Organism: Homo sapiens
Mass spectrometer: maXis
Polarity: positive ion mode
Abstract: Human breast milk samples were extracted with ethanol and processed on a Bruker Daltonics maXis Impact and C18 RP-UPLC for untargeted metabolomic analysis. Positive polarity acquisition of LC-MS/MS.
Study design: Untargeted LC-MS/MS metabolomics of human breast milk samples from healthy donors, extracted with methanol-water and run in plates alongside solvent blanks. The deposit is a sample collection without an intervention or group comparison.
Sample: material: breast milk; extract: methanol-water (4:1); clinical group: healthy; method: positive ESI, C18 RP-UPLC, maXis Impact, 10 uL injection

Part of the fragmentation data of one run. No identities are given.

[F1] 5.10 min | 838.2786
110.072 [222]
115.085 [149]
120.081 [376]
136.077 [233]
169.132 [156]
183.149 [517]
198.122 [171]
211.143 [445]
217.135 [162]
226.118 [1000]
226.157 [245]
233.128 [143]
245.125 [203]
261.125 [192]
268.165 [194]
318.141 [215]
323.175 [148]
324.227 [144]
327.165 [152]
340.161 [177]
453.240 [156]
578.330 [144]

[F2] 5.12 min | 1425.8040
183.148 [232]
198.122 [119]
211.142 [262]
226.119 [1000]
260.106 [108]
323.171 [226]
327.164 [208]
342.181 [110]
388.163 [135]
408.263 [187]
436.254 [646]
437.256 [205]
470.242 [143]
511.285 [307]
598.301 [205]
624.372 [217]
640.879 [167]
697.374 [141]
893.498 [112]
1190.165 [152]
1190.409 [148]
1190.668 [102]

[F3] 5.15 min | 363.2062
183.070 [52]
201.080 [75]
219.089 [196]
237.101 [1000]
238.104 [80]
255.111 [113]
363.206 [30]

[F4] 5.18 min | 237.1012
101.067 [33]
107.045 [26]
111.077 [26]
112.992 [69]
113.019 [30]
118.916 [23]
123.079 [29]
130.998 [27]
131.054 [26]
141.025 [24]
142.007 [27]
159.029 [23]
169.046 [23]
177.006 [35]
183.068 [123]
183.101 [23]
201.077 [96]
201.165 [28]
217.070 [22]
219.090 [221]
220.094 [45]
237.100 [1000]

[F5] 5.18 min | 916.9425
183.148 [455]
198.123 [189]
211.145 [371]
217.133 [181]
226.119 [1000]
227.124 [182]
309.156 [206]
323.172 [269]
327.163 [163]
354.179 [233]
408.259 [155]
436.256 [221]
444.241 [175]
453.242 [161]
470.244 [165]
507.227 [161]
583.834 [209]
598.298 [182]
624.371 [220]
640.371 [297]
640.880 [153]
753.445 [161]

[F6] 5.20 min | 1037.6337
101.070 [124]
136.074 [169]
169.100 [128]
183.149 [415]
209.094 [131]
211.144 [394]
217.133 [161]
226.119 [1000]
227.122 [119]
245.130 [122]
268.164 [194]
282.186 [180]
298.177 [132]
323.172 [125]
339.212 [167]
340.173 [177]
410.238 [161]
436.252 [211]
470.244 [122]
511.288 [139]
600.267 [128]
624.373 [147]

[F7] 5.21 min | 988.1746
115.087 [261]
183.150 [452]
198.125 [139]
211.145 [553]
226.120 [1000]
245.127 [134]
323.169 [343]
327.169 [161]
339.204 [133]
354.176 [290]
436.257 [354]
453.246 [171]
511.286 [219]
583.837 [129]
598.307 [177]
624.372 [313]
625.377 [136]
640.375 [226]
641.377 [136]
697.369 [149]
729.406 [141]
946.529 [144]

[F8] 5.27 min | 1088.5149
183.148 [618]
185.093 [246]
198.124 [204]
211.143 [571]
226.118 [1000]
268.128 [596]
286.140 [478]
323.174 [407]
327.165 [283]
354.180 [202]
371.231 [244]
381.216 [209]
399.224 [448]
408.256 [260]
436.259 [385]
437.262 [201]
453.248 [269]
511.287 [274]
598.304 [232]
624.373 [231]
946.536 [192]
1060.585 [200]

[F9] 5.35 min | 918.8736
115.091 [235]
183.150 [772]
198.121 [239]
211.144 [798]
217.132 [189]
226.119 [1000]
226.155 [270]
268.159 [253]
280.167 [209]
323.173 [330]
325.179 [234]
339.204 [189]
354.176 [240]
413.731 [187]
453.246 [212]
511.296 [219]
598.303 [194]
624.367 [271]
640.372 [264]
663.420 [203]
697.368 [314]
873.556 [199]

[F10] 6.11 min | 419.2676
211.100 [112]
212.103 [25]
229.112 [170]
247.121 [592]
248.124 [62]
265.132 [1000]
266.136 [108]
267.136 [28]
283.144 [112]
401.254 [22]
419.268 [30]

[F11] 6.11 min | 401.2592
211.099 [157]
229.109 [138]
230.115 [35]
247.121 [750]
248.128 [64]
249.155 [74]
265.132 [1000]
266.134 [148]
267.138 [25]
283.143 [112]

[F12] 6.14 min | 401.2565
211.101 [150]
229.112 [201]
247.122 [656]
247.301 [24]
248.123 [71]
249.155 [44]
265.083 [29]
265.133 [1000]
266.137 [72]
283.141 [122]
385.280 [28]

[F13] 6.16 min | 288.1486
83.050 [41]
84.940 [49]
91.052 [40]
106.942 [49]
145.023 [48]
148.962 [46]
210.959 [49]
211.109 [51]
212.069 [40]
220.888 [41]
229.111 [200]
240.002 [53]
243.071 [42]
245.103 [42]
247.086 [39]
247.121 [697]
248.127 [122]
249.154 [56]
265.133 [1000]
266.133 [120]
271.122 [40]
283.142 [136]

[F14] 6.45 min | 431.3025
112.028 [357]
131.002 [380]
149.013 [606]
167.023 [613]
185.036 [68]
191.023 [70]
203.114 [560]
223.050 [1000]
239.132 [131]
241.054 [80]
257.143 [270]
257.207 [177]
275.154 [877]
276.156 [95]
293.165 [263]
294.197 [163]
311.171 [99]
313.170 [125]
331.178 [611]
332.187 [95]
349.190 [945]
350.199 [119]

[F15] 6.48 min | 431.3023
95.085 [76]
112.028 [199]
124.120 [91]
131.000 [322]
149.011 [316]
167.022 [577]
185.035 [73]
203.113 [131]
223.050 [549]
239.131 [172]
257.147 [162]
257.212 [138]
275.152 [1000]
276.161 [189]
293.165 [263]
294.162 [87]
294.194 [358]
297.205 [98]
311.173 [90]
331.178 [612]
349.189 [474]
350.201 [91]

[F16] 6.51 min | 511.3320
149.010 [134]
167.039 [53]
199.989 [55]
239.135 [77]
246.985 [55]
255.124 [111]
257.142 [198]
258.166 [73]
261.058 [84]
273.138 [387]
275.120 [56]
275.154 [1000]
276.165 [73]
293.163 [518]
294.170 [84]
297.151 [59]
308.023 [92]
311.176 [90]
322.997 [59]
330.203 [67]
443.215 [60]
511.327 [107]

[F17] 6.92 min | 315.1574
105.031 [118]
134.992 [54]
149.058 [139]
177.040 [72]
211.081 [57]
219.175 [161]
238.170 [49]
239.132 [289]
254.162 [61]
257.119 [52]
257.144 [392]
263.139 [64]
267.070 [76]
271.108 [91]
271.134 [61]
275.151 [1000]
277.178 [48]
291.121 [70]
293.163 [385]
295.163 [61]
309.155 [58]
312.195 [62]

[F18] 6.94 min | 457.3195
239.132 [141]
257.143 [204]
258.146 [28]
275.153 [1000]
276.156 [135]
277.154 [20]
277.184 [68]
293.163 [431]
294.170 [56]
311.174 [47]

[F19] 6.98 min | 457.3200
239.130 [161]
240.134 [23]
257.143 [233]
258.144 [27]
275.153 [1000]
276.157 [143]
277.156 [25]
277.191 [77]
293.164 [508]
294.170 [40]
311.174 [50]

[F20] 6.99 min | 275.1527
98.976 [34]
126.002 [23]
128.060 [16]
155.923 [17]
185.093 [19]
186.089 [19]
189.092 [21]
215.024 [17]
237.135 [17]
239.133 [229]
257.143 [239]
258.148 [65]
259.143 [30]
273.169 [20]
275.153 [1000]

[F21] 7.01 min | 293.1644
96.990 [35]
107.087 [36]
119.001 [32]
122.018 [39]
127.010 [33]
199.947 [30]
209.893 [35]
219.082 [35]
238.934 [33]
239.128 [132]
240.135 [92]
257.143 [252]
258.145 [48]
259.115 [26]
275.153 [1000]
276.155 [119]
277.183 [28]
293.165 [437]

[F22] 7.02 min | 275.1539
94.066 [22]
103.004 [24]
130.997 [25]
133.014 [28]
133.029 [27]
146.994 [22]
147.032 [24]
149.026 [34]
167.025 [27]
177.043 [22]
185.041 [25]
190.072 [23]
193.071 [21]
211.101 [21]
212.068 [27]
227.072 [26]
239.130 [220]
240.144 [21]
257.142 [317]
258.146 [118]
259.081 [25]
275.154 [1000]

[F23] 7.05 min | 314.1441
119.084 [114]
129.988 [64]
132.991 [83]
144.958 [86]
176.999 [69]
181.013 [68]
199.028 [103]
213.027 [70]
233.071 [68]
239.133 [147]
240.134 [61]
251.076 [162]
253.089 [90]
257.145 [333]
261.237 [76]
266.901 [66]
271.096 [170]
275.151 [1000]
276.159 [357]
291.128 [110]
293.163 [333]
294.163 [133]

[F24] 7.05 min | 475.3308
77.037 [42]
116.015 [30]
213.007 [40]
222.907 [32]
239.128 [181]
240.136 [112]
254.039 [30]
255.099 [43]
257.143 [283]
258.156 [40]
275.154 [1000]
276.159 [242]
285.873 [31]
293.164 [364]
295.173 [58]
297.163 [32]
311.127 [32]
311.175 [45]
312.172 [30]
316.994 [32]
318.987 [38]
413.105 [33]

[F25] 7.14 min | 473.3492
112.027 [401]
121.033 [118]
131.003 [136]
149.011 [300]
167.020 [166]
185.030 [46]
217.127 [393]
223.049 [1000]
224.056 [73]
225.054 [55]
267.169 [102]
285.173 [161]
303.185 [630]
304.188 [91]
321.195 [106]
322.225 [239]
322.729 [141]
323.226 [53]
359.210 [314]
360.213 [79]
377.222 [221]
378.227 [73]

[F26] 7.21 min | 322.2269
95.082 [86]
112.026 [230]
116.987 [86]
117.095 [63]
131.003 [369]
149.011 [288]
167.023 [335]
187.057 [64]
203.021 [56]
223.053 [227]
267.160 [91]
268.164 [217]
279.107 [66]
281.113 [89]
285.179 [158]
285.245 [115]
286.177 [76]
299.133 [99]
301.168 [165]
302.174 [80]
303.186 [1000]
304.191 [97]

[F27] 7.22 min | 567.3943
130.999 [44]
265.149 [63]
267.170 [133]
281.085 [49]
283.165 [281]
285.172 [311]
286.174 [42]
301.169 [397]
302.170 [75]
303.186 [1000]
304.189 [253]
321.195 [162]
322.197 [93]
329.206 [42]
339.205 [44]
341.198 [163]
359.206 [59]
377.236 [49]
515.162 [54]
563.399 [42]
565.361 [64]
567.388 [344]

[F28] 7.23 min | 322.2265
93.071 [74]
97.022 [90]
100.988 [76]
112.030 [91]
131.003 [302]
146.994 [68]
149.012 [225]
151.010 [103]
167.022 [732]
185.029 [125]
217.128 [68]
223.049 [308]
267.164 [423]
268.169 [112]
277.087 [89]
283.158 [63]
285.175 [490]
285.243 [187]
301.168 [86]
303.185 [1000]
304.193 [135]
305.298 [69]

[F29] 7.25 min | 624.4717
217.128 [38]
322.227 [75]
322.728 [21]
325.236 [386]
326.239 [38]
393.972 [28]
455.988 [27]
475.995 [22]
477.992 [36]
540.005 [110]
541.011 [21]
558.014 [41]
622.029 [1000]

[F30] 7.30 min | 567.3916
97.100 [67]
119.082 [50]
149.013 [50]
149.953 [47]
164.986 [85]
267.165 [178]
283.154 [214]
285.178 [207]
293.172 [48]
301.169 [232]
301.295 [62]
303.185 [1000]
304.187 [136]
311.191 [125]
312.189 [53]
321.193 [186]
329.201 [124]
341.222 [91]
383.036 [47]
397.775 [56]
449.135 [50]
567.398 [122]

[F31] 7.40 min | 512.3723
112.028 [498]
121.031 [145]
131.003 [127]
149.010 [210]
149.032 [90]
149.137 [152]
167.021 [541]
184.110 [119]
219.209 [95]
223.049 [845]
230.134 [476]
293.178 [668]
311.189 [821]
312.196 [184]
327.160 [113]
329.202 [1000]
330.199 [245]
348.243 [896]
348.744 [282]
349.248 [102]
367.215 [116]
385.226 [278]

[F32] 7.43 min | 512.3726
95.083 [112]
112.027 [189]
149.011 [73]
167.022 [263]
184.108 [86]
193.116 [130]
223.050 [417]
224.060 [75]
230.137 [758]
237.220 [203]
293.178 [315]
294.181 [81]
311.189 [792]
311.267 [87]
312.197 [184]
327.161 [88]
329.203 [1000]
330.203 [131]
348.241 [826]
348.745 [159]
367.218 [106]
385.225 [152]

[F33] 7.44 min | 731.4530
184.075 [160]
293.177 [322]
294.183 [37]
311.190 [984]
312.192 [107]
329.199 [1000]
330.205 [159]
331.204 [27]
337.205 [31]
343.225 [52]
367.219 [525]
368.220 [76]
385.225 [325]
386.227 [49]
403.193 [182]
404.199 [45]
405.186 [69]
459.274 [29]
603.425 [74]
604.436 [30]
605.441 [28]
621.444 [92]

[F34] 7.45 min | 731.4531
184.074 [135]
293.180 [338]
294.179 [81]
311.189 [977]
312.193 [281]
315.176 [38]
329.200 [1000]
330.206 [201]
331.211 [117]
334.204 [39]
337.205 [38]
367.215 [590]
368.221 [183]
385.227 [239]
386.236 [93]
387.178 [39]
403.192 [253]
405.182 [64]
426.812 [38]
603.430 [123]
621.426 [109]
695.462 [39]

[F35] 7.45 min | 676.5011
184.076 [25]
184.111 [20]
230.136 [65]
311.189 [32]
348.241 [210]
348.743 [46]
349.242 [20]
351.252 [1000]
352.257 [106]

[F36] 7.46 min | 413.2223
110.106 [65]
116.965 [46]
149.011 [69]
149.063 [54]
166.010 [42]
178.018 [67]
184.077 [48]
201.007 [46]
235.024 [49]
247.145 [48]
261.237 [52]
293.182 [237]
294.179 [67]
294.250 [51]
309.078 [43]
311.189 [1000]
312.193 [157]
327.166 [45]
329.201 [899]
330.201 [155]
331.208 [69]
367.217 [51]

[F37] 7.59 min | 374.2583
93.072 [153]
95.087 [126]
109.102 [187]
112.028 [71]
131.001 [177]
147.114 [68]
149.015 [67]
161.130 [81]
167.023 [441]
169.022 [65]
185.033 [74]
189.163 [100]
223.050 [174]
245.225 [69]
263.235 [190]
264.246 [67]
319.196 [203]
337.205 [1000]
337.285 [67]
338.209 [252]
338.278 [79]
355.218 [155]

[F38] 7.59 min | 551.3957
95.087 [196]
109.105 [80]
121.039 [88]
123.115 [75]
131.004 [85]
149.013 [374]
167.022 [210]
189.169 [177]
197.122 [255]
206.126 [83]
243.140 [370]
263.233 [112]
309.167 [137]
319.194 [441]
320.199 [134]
337.207 [1000]
337.275 [82]
338.206 [180]
374.260 [600]
374.759 [268]
375.265 [99]
393.242 [113]

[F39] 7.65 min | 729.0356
149.011 [23]
197.120 [94]
206.125 [51]
243.142 [67]
263.239 [34]
337.205 [123]
338.210 [21]
355.216 [29]
374.257 [707]
374.760 [240]
375.261 [84]
377.267 [1000]
378.271 [130]
393.232 [33]

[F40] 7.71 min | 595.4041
301.199 [27]
317.179 [842]
318.183 [162]
335.190 [1000]
336.195 [167]
337.197 [40]
353.201 [42]

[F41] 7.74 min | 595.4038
301.202 [52]
317.178 [768]
318.183 [128]
319.191 [22]
335.189 [1000]
336.193 [183]

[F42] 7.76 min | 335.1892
126.984 [113]
140.984 [141]
142.982 [156]
154.964 [115]
157.017 [130]
163.006 [103]
165.016 [112]
174.987 [217]
176.985 [131]
184.987 [112]
185.015 [174]
186.989 [154]
189.006 [165]
191.019 [102]
197.049 [119]
202.033 [106]
227.055 [124]
317.181 [889]
318.184 [178]
331.137 [185]
333.158 [97]
335.191 [1000]

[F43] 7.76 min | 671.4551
153.011 [33]
181.988 [35]
212.956 [27]
303.053 [34]
314.130 [26]
317.179 [698]
318.185 [182]
319.194 [138]
335.190 [1000]
336.196 [231]
337.205 [549]
338.211 [50]
339.198 [35]
341.184 [33]
353.198 [30]
355.211 [106]
358.209 [51]
367.214 [28]
377.264 [45]
393.237 [88]
394.235 [65]
668.641 [41]

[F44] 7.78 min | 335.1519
128.984 [188]
131.002 [152]
140.985 [256]
142.981 [188]
152.985 [132]
156.991 [239]
157.014 [283]
166.998 [299]
167.027 [188]
169.015 [185]
170.991 [180]
174.994 [132]
185.011 [183]
187.001 [144]
189.008 [140]
189.037 [125]
203.017 [152]
229.072 [154]
317.182 [1000]
318.192 [297]
332.143 [124]
333.155 [207]

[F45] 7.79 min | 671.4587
171.031 [45]
280.101 [40]
317.181 [500]
318.178 [77]
319.196 [177]
320.267 [49]
321.252 [45]
335.190 [1000]
336.191 [154]
337.207 [455]
338.207 [59]
339.191 [69]
353.188 [40]
355.217 [66]
356.220 [39]
357.227 [54]
393.231 [39]
394.226 [47]
462.335 [60]
637.213 [38]
667.528 [60]
669.096 [54]

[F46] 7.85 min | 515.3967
112.027 [621]
131.000 [189]
149.013 [175]
167.023 [242]
223.051 [1000]
224.058 [108]
227.037 [48]
231.145 [464]
295.194 [211]
313.208 [114]
313.285 [55]
314.213 [86]
331.216 [653]
349.229 [123]
350.255 [427]
350.761 [113]
351.269 [102]
387.240 [431]
388.247 [87]
388.299 [71]
405.250 [203]
406.260 [57]

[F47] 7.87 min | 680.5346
112.028 [38]
223.050 [36]
231.143 [151]
350.258 [168]
350.759 [75]
351.260 [24]
353.267 [1000]
354.272 [77]

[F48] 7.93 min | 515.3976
95.084 [70]
112.028 [487]
127.150 [59]
149.015 [142]
149.044 [69]
167.026 [303]
223.050 [1000]
224.050 [115]
227.041 [84]
231.144 [612]
239.238 [86]
240.146 [97]
295.193 [89]
313.206 [227]
331.215 [611]
332.221 [77]
350.260 [513]
350.761 [207]
351.273 [116]
387.241 [362]
388.246 [139]
405.257 [206]

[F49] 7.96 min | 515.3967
112.030 [181]
131.005 [85]
149.012 [129]
167.022 [187]
185.031 [70]
223.050 [967]
224.050 [103]
231.143 [687]
239.232 [92]
240.141 [88]
295.197 [200]
313.206 [313]
313.273 [97]
314.211 [208]
331.220 [1000]
332.219 [85]
349.228 [147]
350.259 [600]
350.764 [185]
387.243 [529]
388.254 [101]
405.253 [451]

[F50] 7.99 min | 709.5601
353.267 [923]
354.271 [160]
355.273 [23]
363.264 [35]
363.767 [37]
379.282 [1000]
380.286 [195]

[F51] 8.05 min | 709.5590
353.267 [1000]
354.271 [192]
355.273 [26]
379.282 [836]
380.286 [217]
381.287 [34]

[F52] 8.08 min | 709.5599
353.267 [666]
354.270 [131]
355.272 [25]
379.282 [1000]
380.286 [203]
381.289 [27]

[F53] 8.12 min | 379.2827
101.960 [57]
121.032 [72]
139.990 [58]
151.014 [58]
167.020 [84]
173.031 [57]
174.992 [94]
181.013 [70]
189.012 [135]
199.036 [65]
200.030 [56]
203.024 [62]
204.988 [84]
223.061 [63]
232.076 [65]
309.122 [55]
336.160 [60]
339.219 [93]
341.267 [68]
342.247 [61]
357.228 [75]
379.285 [1000]

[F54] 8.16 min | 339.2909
131.002 [185]
134.995 [160]
140.989 [187]
142.978 [171]
149.016 [195]
151.011 [204]
153.991 [194]
155.009 [162]
165.015 [198]
166.996 [165]
167.019 [171]
170.997 [400]
172.990 [180]
174.997 [240]
184.986 [161]
185.010 [206]
186.996 [178]
189.007 [309]
199.026 [192]
319.193 [257]
320.198 [226]
337.205 [1000]

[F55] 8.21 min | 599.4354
131.985 [27]
184.069 [25]
184.950 [31]
191.119 [32]
200.097 [30]
202.903 [27]
216.020 [34]
244.072 [34]
319.193 [259]
321.221 [40]
322.223 [32]
337.205 [1000]
338.213 [192]
339.208 [30]
339.238 [62]
340.221 [32]
341.202 [26]
355.216 [298]
356.227 [66]
365.098 [34]
410.218 [38]
498.302 [39]

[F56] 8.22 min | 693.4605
189.005 [283]
201.007 [99]
211.026 [151]
215.019 [132]
217.051 [100]
223.104 [84]
227.050 [104]
231.014 [91]
231.067 [85]
239.054 [217]
243.051 [89]
334.171 [175]
335.181 [140]
337.109 [90]
337.166 [1000]
338.173 [138]
339.165 [321]
340.161 [84]
355.190 [191]
379.284 [138]
411.219 [107]
691.442 [92]

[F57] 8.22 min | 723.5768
146.977 [48]
151.984 [38]
158.991 [40]
184.066 [46]
186.942 [34]
210.056 [36]
217.083 [39]
223.046 [40]
288.072 [35]
297.243 [33]
303.092 [40]
325.222 [44]
339.151 [36]
339.297 [39]
365.107 [183]
367.286 [368]
368.284 [111]
369.211 [197]
370.218 [61]
379.283 [1000]
380.287 [159]
399.170 [34]

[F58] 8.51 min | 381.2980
131.000 [260]
140.984 [154]
143.000 [197]
144.995 [165]
153.019 [240]
156.982 [155]
157.015 [194]
167.035 [282]
170.997 [239]
171.031 [195]
172.989 [155]
174.990 [474]
176.987 [249]
181.054 [155]
185.011 [1000]
189.007 [604]
191.003 [161]
195.067 [241]
199.026 [295]
201.020 [205]
203.020 [397]
225.043 [153]

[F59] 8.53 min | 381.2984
140.985 [202]
143.001 [195]
149.012 [265]
156.979 [185]
157.015 [378]
161.012 [193]
169.018 [259]
170.995 [420]
171.032 [205]
174.990 [576]
176.985 [300]
179.036 [159]
181.054 [273]
183.046 [226]
185.011 [851]
187.008 [152]
189.007 [1000]
191.002 [500]
195.069 [252]
199.026 [360]
203.021 [563]
213.044 [214]

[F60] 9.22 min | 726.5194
95.085 [300]
105.066 [337]
115.078 [631]
117.093 [875]
121.063 [272]
175.132 [453]
184.071 [1000]
233.173 [550]
284.814 [275]
307.302 [434]
337.278 [606]
338.278 [316]
364.257 [381]
365.108 [419]
389.258 [503]
447.297 [397]
475.359 [288]
503.316 [275]
505.339 [562]
563.375 [472]
621.418 [419]
677.450 [375]

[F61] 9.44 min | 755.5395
104.109 [44]
115.073 [84]
133.098 [28]
157.105 [32]
175.134 [87]
177.134 [34]
184.075 [1000]
233.178 [29]
296.217 [29]
307.299 [30]
362.284 [37]
363.290 [53]
365.113 [36]
389.276 [39]
445.279 [45]
451.344 [46]
487.322 [31]
505.334 [47]
560.605 [28]
563.389 [53]
621.421 [69]
679.468 [36]

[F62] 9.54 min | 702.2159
167.056 [247]
184.076 [498]
223.065 [368]
224.067 [147]
225.043 [254]
267.005 [128]
281.053 [235]
285.011 [540]
299.063 [796]
300.070 [165]
341.019 [285]
355.072 [1000]
356.071 [479]
357.069 [301]
359.033 [782]
360.028 [134]
361.026 [144]
365.111 [199]
371.103 [420]
429.084 [275]
698.974 [130]
699.441 [142]

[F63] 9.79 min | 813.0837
115.095 [254]
117.094 [353]
135.105 [269]
157.121 [523]
159.143 [264]
175.133 [698]
184.073 [1000]
255.151 [275]
289.193 [254]
367.269 [275]
429.283 [240]
447.297 [667]
448.289 [419]
505.330 [570]
563.378 [735]
603.393 [262]
619.402 [250]
621.425 [729]
622.442 [329]
793.528 [366]
795.565 [308]
804.557 [283]

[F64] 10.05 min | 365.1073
116.958 [118]
151.959 [62]
195.094 [91]
199.021 [67]
243.084 [55]
257.034 [54]
263.280 [75]
264.270 [54]
365.106 [1000]

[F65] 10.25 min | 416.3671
123.080 [42]
123.095 [28]
137.063 [21]
150.068 [214]
151.076 [1000]
152.080 [120]
163.079 [35]
176.115 [21]
177.089 [77]
178.107 [21]
191.108 [282]
192.111 [26]
205.121 [35]
416.363 [243]

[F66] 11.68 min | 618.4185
160.981 [200]
192.108 [195]
255.245 [188]
287.942 [190]
287.962 [258]
289.955 [188]
311.001 [198]
374.931 [188]
393.946 [349]
393.979 [248]
414.983 [227]
415.978 [212]
455.999 [280]
477.982 [791]
540.005 [1000]
558.023 [600]
612.139 [200]
618.410 [422]
